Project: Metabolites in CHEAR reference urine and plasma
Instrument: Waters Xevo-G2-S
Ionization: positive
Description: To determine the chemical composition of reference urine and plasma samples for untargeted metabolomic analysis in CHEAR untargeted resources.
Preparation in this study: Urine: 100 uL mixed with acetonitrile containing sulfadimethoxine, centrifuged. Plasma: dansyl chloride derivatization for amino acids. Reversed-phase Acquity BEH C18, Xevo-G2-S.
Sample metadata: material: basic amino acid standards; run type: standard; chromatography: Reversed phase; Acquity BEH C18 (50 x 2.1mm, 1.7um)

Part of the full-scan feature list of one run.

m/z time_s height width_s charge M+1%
107.062 445 6.6e2 17 - -
215.123 445 6.5e2 17 - -
556.144 445 6.0e2 7 - -
124.088 445 5.7e2 6 - -
144.001 446 1.4e3 14 - -
111.004 446 1.1e3 11 - -
284.335 446 9.3e2 19 - -
228.197 446 6.9e2 9 - -
311.247 446 6.6e2 4 - -
311.261 446 6.2e2 8 - -
337.109 446 5.8e2 7 - -
399.230 448 9.9e2 12 - -
143.991 448 9.9e2 7 - -
102.535 448 9.1e2 9 - -
390.042 448 9.1e2 7 - -
123.047 448 7.9e2 12 - -
380.313 448 7.7e2 8 - -
156.072 449 1.0e3 16 - -
578.245 449 1.0e3 24 - -
113.018 449 1.0e3 32 - -
172.075 449 8.8e2 33 - -
273.169 449 8.3e2 23 - -
256.915 449 8.1e2 10 - -
399.201 449 5.9e2 4 - -
336.328 450 1.7e3 7 - -
556.214 450 1.6e3 9 - -
296.037 450 1.3e3 5 - -
556.186 450 1.1e3 6 - -
126.047 450 1.1e3 12 - -
813.669 450 9.2e2 6 - -
269.903 450 9.1e2 17 - -
437.107 450 6.9e2 6 - -
140.963 450 6.5e2 27 - -
378.367 450 5.7e2 7 - -
181.990 450 5.5e2 12 - -
192.060 450 5.2e2 8 - -
364.318 451 1.7e3 8 - -
225.907 451 1.5e3 8 - -
578.266 451 1.5e3 13 - -
100.509 451 7.6e2 27 - -
